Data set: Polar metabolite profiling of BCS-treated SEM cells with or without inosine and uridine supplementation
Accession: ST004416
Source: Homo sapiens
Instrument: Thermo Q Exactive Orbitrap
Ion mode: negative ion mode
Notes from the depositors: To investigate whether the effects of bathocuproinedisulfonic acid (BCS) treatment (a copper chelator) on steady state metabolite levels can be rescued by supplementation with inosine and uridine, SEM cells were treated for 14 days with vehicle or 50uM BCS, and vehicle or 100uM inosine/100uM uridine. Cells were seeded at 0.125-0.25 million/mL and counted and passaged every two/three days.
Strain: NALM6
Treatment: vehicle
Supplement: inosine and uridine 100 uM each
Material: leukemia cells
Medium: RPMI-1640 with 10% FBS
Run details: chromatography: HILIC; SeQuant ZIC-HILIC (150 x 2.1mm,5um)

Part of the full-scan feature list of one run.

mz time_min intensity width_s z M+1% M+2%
82.961 15.44 4.3e4 89 - - -
182.994 15.44 3.1e4 24 - - -
151.041 15.44 2.7e4 10 - - -
175.036 15.44 2.7e4 19 - - -
184.992 15.46 7.6e4 19 - - -
138.003 15.46 7.0e4 28 - - -
257.925 15.46 6.4e4 136 - - -
453.024 15.46 3.8e4 17 - - -
239.140 15.46 2.9e4 20 - - -
129.021 15.48 1.5e6 29 - - -
89.024 15.48 7.5e5 20 - - -
444.947 15.48 4.1e5 24 1 20 17
444.965 15.48 1.8e5 20 1 19 -
201.982 15.48 5.7e4 33 - - -
398.957 15.48 3.7e4 35 - - -
138.972 15.48 2.7e4 63 - - -
127.041 15.48 2.7e4 11 - - -
181.993 15.48 2.6e4 16 - - -
96.960 15.50 7.6e5 31 - - -
408.003 15.50 6.4e4 22 - - -
134.962 15.50 4.5e4 29 - - -
792.940 15.50 3.7e4 34 - - -
100.012 15.50 3.2e4 43 - - -
245.954 15.52 1.1e5 28 - - -
330.980 15.52 3.0e4 24 - - -
279.939 15.52 2.9e4 29 - - -
247.987 15.54 9.9e4 36 - - -
549.932 15.54 9.3e4 26 - - -
175.018 15.54 5.9e4 30 - - -
185.970 15.54 4.6e4 70 - - -
261.025 15.54 3.4e4 10 - - -
801.943 15.54 3.2e4 19 - - -
138.943 15.54 2.8e4 20 - - -
135.058 15.54 2.6e4 20 - - -
128.037 15.56 1.0e6 37 - - -
359.026 15.56 7.3e4 23 - - -
201.005 15.56 3.3e4 22 - - -
430.864 15.56 3.1e4 29 - - -
152.048 15.56 3.0e4 59 - - -
112.939 15.56 2.9e4 38 - - -
254.016 15.56 2.8e4 8 - - -
289.029 15.56 2.8e4 11 - - -
187.062 15.58 3.5e4 24 - - -
216.052 15.58 3.4e4 18 - - -
335.902 15.58 2.9e4 22 - - -
360.971 15.58 2.8e4 35 - - -
124.989 15.58 2.8e4 42 - - -
215.987 15.58 2.5e4 14 - - -
154.964 15.58 2.5e4 14 - - -
127.005 15.60 5.3e5 17 - - -
245.972 15.60 2.1e5 141 - - -
244.994 15.60 3.4e4 14 - - -
365.036 15.60 3.0e4 13 - - -
394.986 15.62 7.8e4 93 - - -
401.036 15.62 3.8e4 18 - - -
284.974 15.62 3.2e4 6 - - -
285.025 15.62 2.6e4 11 - - -
264.899 15.62 2.5e4 12 - - -
277.943 15.64 2.4e5 133 - - -
371.975 15.64 4.5e4 70 - - -
159.067 15.64 3.6e4 73 - - -
173.047 15.64 3.4e4 38 - - -
156.956 15.64 3.1e4 17 - - -
199.955 15.64 2.6e4 18 - - -
389.475 15.66 4.2e5 28 2 34 -
790.941 15.66 1.1e5 40 1 37 -
352.014 15.66 4.8e4 27 - - -
468.959 15.66 4.5e4 31 - - -
282.993 15.66 4.5e4 89 - - -
428.933 15.66 4.3e4 65 - - -
301.020 15.66 3.6e4 23 - - -
261.061 15.66 2.7e4 20 - - -
779.962 15.68 3.4e5 31 1 40 26
394.944 15.68 6.0e4 55 - - -
259.921 15.68 4.7e4 157 - - -
501.216 15.68 3.6e4 77 - - -
340.955 15.68 3.1e4 13 - - -
277.056 15.68 2.9e4 25 - - -
217.977 15.68 2.6e4 23 - - -
365.974 15.70 5.8e4 48 - - -
586.993 15.70 4.5e4 43 - - -
136.941 15.70 3.2e4 29 - - -
287.004 15.70 3.0e4 23 - - -
135.946 15.70 3.0e4 10 - - -
205.000 15.70 2.6e4 22 - - -
329.925 15.70 2.5e4 19 - - -
184.962 15.72 4.8e4 40 - - -
358.881 15.72 4.1e4 149 - - -
398.967 15.74 3.0e4 10 - - -
235.122 15.74 2.9e4 16 - - -
390.473 15.76 8.6e4 29 - - -
337.041 15.76 3.4e4 25 - - -
165.032 15.76 3.1e4 12 - - -
259.046 15.76 2.9e4 18 - - -
175.087 15.76 2.6e4 65 - - -
127.041 15.78 3.0e4 41 - - -
363.977 15.80 7.8e5 22 1 13 -
396.970 15.80 1.8e5 23 - - -
570.998 15.80 1.5e5 87 1 31 -
273.883 15.80 5.8e4 86 - - -
185.010 15.80 2.8e4 8 - - -
398.956 15.82 3.6e4 40 - - -
378.871 15.82 2.8e4 13 - - -
235.171 15.82 2.8e4 23 - - -
150.003 15.82 2.8e4 13 - - -
405.031 15.84 1.5e5 19 1 21 -
175.018 15.84 5.9e4 20 - - -
112.014 15.84 4.0e4 54 - - -
417.031 15.84 2.9e4 24 - - -
163.053 15.84 2.8e4 19 - - -
129.021 15.86 1.5e6 13 - - -
96.960 15.86 6.6e5 16 - - -
241.218 15.86 3.5e4 27 - - -
309.985 15.86 3.5e4 33 - - -
175.036 15.86 2.9e4 7 - - -
99.056 15.86 2.6e4 10 - - -
156.956 15.88 3.6e4 36 - - -
322.004 15.88 2.8e4 7 - - -
521.983 15.88 2.7e4 12 - - -
181.993 15.88 2.5e4 22 - - -
135.021 15.90 3.2e4 92 - - -
279.939 15.90 3.0e4 19 - - -
281.249 15.90 2.8e4 11 - - -
139.053 15.90 2.7e4 27 - - -
121.001 15.90 2.6e4 48 - - -
450.948 15.92 3.9e4 51 - - -
170.997 15.92 3.5e4 36 - - -
383.983 15.92 3.3e4 27 - - -
513.165 15.92 2.8e4 24 - - -
376.861 15.92 2.7e4 5 - - -
207.031 15.92 2.5e4 17 - - -
89.024 15.94 7.5e5 23 - - -
353.975 15.94 4.2e4 29 - - -
312.894 15.94 3.7e4 66 - - -
368.055 15.94 3.5e4 75 - - -
168.083 15.94 2.6e4 10 - - -
487.200 15.96 2.9e4 77 - - -
485.134 15.98 4.0e4 47 - - -
152.048 15.98 3.2e4 24 - - -
381.988 16.00 7.8e5 24 1 17 -
499.149 16.00 4.1e4 76 - - -
138.943 16.00 2.8e4 18 - - -
179.047 16.00 2.8e4 7 - - -
175.018 16.02 5.7e4 29 - - -
83.025 16.02 3.2e4 25 - - -
337.998 16.04 3.8e4 18 - - -
80.965 16.06 4.9e5 10 - - -
407.902 16.06 4.6e4 78 - - -
221.083 16.06 3.1e4 13 - - -
78.959 16.06 3.0e4 34 - - -
224.057 16.06 2.6e4 17 - - -
170.998 16.08 3.9e4 19 - - -
258.008 16.08 2.8e4 17 - - -
124.005 16.08 2.7e4 28 - - -
297.917 16.08 2.6e4 14 - - -
127.005 16.10 5.5e5 33 - - -
550.919 16.10 4.6e4 78 - - -
314.006 16.10 3.1e4 92 - - -
228.000 16.10 3.1e4 18 - - -
532.062 16.10 2.8e4 17 - - -
335.902 16.10 2.8e4 14 - - -
185.156 16.10 2.6e4 11 - - -
326.052 16.12 8.0e4 20 - - -
395.000 16.12 5.6e4 65 - - -
207.013 16.12 4.3e4 102 - - -
173.047 16.12 3.6e4 33 - - -
184.980 16.12 3.3e4 34 - - -
150.003 16.12 2.8e4 13 - - -
391.983 16.12 2.7e4 7 - - -
521.983 16.12 2.7e4 10 - - -
85.004 16.12 2.6e4 36 - - -
154.064 16.12 2.5e4 17 - - -
199.026 16.14 4.5e4 17 - - -
394.757 16.14 2.8e4 63 - - -
242.961 16.14 2.6e4 20 - - -
533.059 16.16 1.1e5 18 1 27 -
189.041 16.16 2.6e4 47 - - -
128.037 16.18 9.9e5 26 - - -
112.990 16.18 1.9e5 17 - - -
431.970 16.18 1.4e5 19 - - -
393.999 16.18 9.9e4 18 - - -
253.002 16.18 5.1e4 28 - - -
168.837 16.18 5.1e4 41 - - -
433.932 16.18 4.5e4 20 - - -
222.983 16.18 4.2e4 65 - - -
118.024 16.18 3.5e4 6 - - -
100.004 16.18 3.2e4 26 - - -
288.909 16.18 2.9e4 19 - - -
217.977 16.18 2.8e4 19 - - -
126.906 16.18 2.6e4 20 - - -
96.960 16.20 5.6e5 7 - - -
261.966 16.20 1.9e5 30 - - -
396.970 16.20 1.8e5 12 - - -
312.894 16.20 4.0e4 54 - - -
125.902 16.20 2.8e4 22 - - -
135.047 16.20 2.6e4 7 - - -
184.992 16.22 2.7e4 26 - - -
215.014 16.22 2.6e4 47 - - -
175.018 16.24 6.2e4 36 - - -
188.987 16.24 5.0e4 43 - - -
157.052 16.24 3.4e4 34 - - -
206.031 16.24 2.8e4 33 - - -
168.083 16.24 2.7e4 8 - - -
513.165 16.24 2.5e4 8 - - -
89.024 16.26 7.3e5 17 - - -
692.017 16.26 3.9e4 28 - - -
256.976 16.26 3.3e4 12 - - -
134.917 16.26 2.9e4 14 - - -
211.019 16.26 2.8e4 77 - - -
310.878 16.26 2.5e4 8 - - -
196.904 16.28 4.2e4 45 - - -
112.014 16.28 3.3e4 16 - - -
370.945 16.28 2.9e4 12 - - -
139.009 16.28 2.7e4 25 - - -
337.898 16.28 2.6e4 16 - - -
442.962 16.30 7.1e4 71 - - -
459.041 16.30 3.5e4 14 - - -
112.990 16.32 1.8e5 20 - - -
170.834 16.32 7.9e4 40 - - -
175.034 16.32 6.2e4 117 - - -
192.912 16.32 4.8e4 90 - - -
370.991 16.32 4.7e4 18 - - -
265.148 16.32 4.7e4 111 - - -
196.980 16.32 3.4e4 13 - - -
138.943 16.32 2.8e4 7 - - -
172.959 16.34 1.0e6 151 - - -
136.864 16.34 5.5e4 88 - - -
398.966 16.34 3.1e4 10 - - -
100.012 16.34 3.0e4 34 - - -
94.984 16.36 2.9e4 10 - - -
303.466 16.36 2.5e4 36 - - -
369.988 16.38 3.0e5 16 - - -
173.083 16.38 3.7e4 78 - - -
414.845 16.38 3.2e4 71 - - -
176.934 16.38 2.9e4 67 - - -
335.902 16.38 2.9e4 33 - - -
174.014 16.38 2.5e4 8 - - -
129.021 16.40 1.5e6 51 - - -
328.925 16.40 1.5e5 131 - - -
332.897 16.40 2.6e4 16 - - -
308.990 16.42 3.2e4 17 - - -
279.939 16.42 3.2e4 22 - - -
334.003 16.42 2.9e4 18 - - -
138.003 16.42 2.8e4 17 - - -
388.892 16.42 2.8e4 24 - - -
193.025 16.44 3.9e4 80 - - -
136.995 16.44 3.2e4 14 - - -
154.063 16.44 2.9e4 19 - - -
83.025 16.44 2.8e4 19 - - -
137.045 16.44 2.5e4 26 - - -
350.861 16.46 4.1e4 92 - - -
330.922 16.46 2.7e4 17 - - -
401.960 16.48 1.4e6 18 1 14 8
425.971 16.48 8.5e5 19 1 15 8
158.977 16.48 4.3e5 17 1 7 -
172.831 16.48 4.5e4 53 - - -
197.997 16.48 4.4e4 33 - - -
135.946 16.48 2.9e4 51 - - -
380.863 16.48 2.6e4 14 - - -
173.105 16.48 2.5e4 47 - - -
89.024 16.50 7.1e5 8 - - -
399.021 16.50 7.2e4 20 - - -
151.053 16.50 3.2e4 58 - - -
389.986 16.52 4.0e4 54 - - -
170.998 16.52 3.3e4 25 - - -
329.925 16.52 2.8e4 58 - - -
221.083 16.52 2.6e4 6 - - -
128.037 16.54 8.9e5 6 - - -
406.903 16.54 1.8e5 106 - - -
430.864 16.54 3.6e4 66 - - -
292.891 16.56 4.9e4 85 - - -
527.957 16.56 3.2e4 46 - - -
278.999 16.56 3.0e4 11 - - -
136.941 16.58 2.5e4 57 - - -
388.892 16.58 2.5e4 10 - - -
310.902 16.60 5.9e4 60 - - -
175.018 16.62 5.9e4 50 - - -
330.980 16.62 3.9e4 70 - - -
392.863 16.62 3.7e4 104 - - -
484.880 16.62 3.6e4 86 - - -
166.052 16.62 3.5e4 113 - - -
322.004 16.62 2.6e4 20 - - -
151.041 16.64 2.7e4 24 - - -
145.985 16.64 2.5e4 5 - - -
128.037 16.66 9.8e5 8 - - -
250.948 16.66 1.1e5 130 - - -
357.010 16.66 3.6e4 29 - - -
398.957 16.66 3.0e4 23 - - -
112.990 16.68 1.8e5 10 - - -
283.961 16.68 6.5e4 46 - - -
366.987 16.68 3.5e4 23 - - -
196.980 16.68 3.3e4 16 - - -
408.899 16.68 3.1e4 17 - - -
234.922 16.68 2.7e4 30 - - -
482.961 16.68 2.5e4 50 - - -
125.902 16.72 2.8e4 11 - - -
136.995 16.72 2.7e4 14 - - -
127.005 16.74 4.7e5 16 - - -
226.997 16.74 4.2e5 81 - - -
210.932 16.74 8.3e4 53 - - -
286.987 16.74 3.9e4 12 - - -
118.024 16.74 2.8e4 29 - - -
208.935 16.76 1.9e5 58 - - -
132.869 16.76 1.4e5 94 - - -
134.867 16.76 1.0e5 77 - - -
313.931 16.76 4.3e4 25 - - -
197.997 16.78 4.3e4 10 - - -
96.960 16.80 4.9e5 6 - - -
286.912 16.80 8.3e4 59 - - -
228.000 16.80 2.9e4 29 - - -
417.031 16.82 4.1e4 16 - - -
314.886 16.84 7.5e4 116 - - -
395.000 16.86 3.3e4 23 - - -
235.954 16.88 3.8e4 36 - - -
288.909 16.90 3.6e4 46 - - -
268.976 16.90 2.6e4 27 - - -
332.897 16.92 2.6e4 33 - - -
127.005 16.96 4.3e5 11 - - -
354.879 16.96 4.8e4 58 - - -
197.997 16.96 4.2e4 26 - - -
143.000 16.98 2.1e5 39 - - -
112.990 16.98 1.9e5 19 - - -
258.894 16.98 3.8e4 103 - - -
189.042 16.98 2.7e4 28 - - -
89.024 17.00 7.1e5 12 - - -
223.997 17.02 2.5e4 29 - - -
159.067 17.04 2.8e4 11 - - -
234.922 17.04 2.6e4 40 - - -
89.024 17.15 6.7e5 17 - - -
127.005 17.15 4.1e5 13 - - -
151.041 17.15 2.9e4 23 - - -
212.975 17.19 2.7e4 10 - - -
112.990 17.21 1.8e5 22 - - -
197.978 17.31 4.1e4 15 - - -
128.037 17.33 9.3e5 7 - - -
100.986 17.33 4.4e5 22 - - -
197.997 17.33 4.1e4 15 - - -
99.009 17.45 4.6e5 5 - - -
122.969 17.45 4.5e5 27 - - -
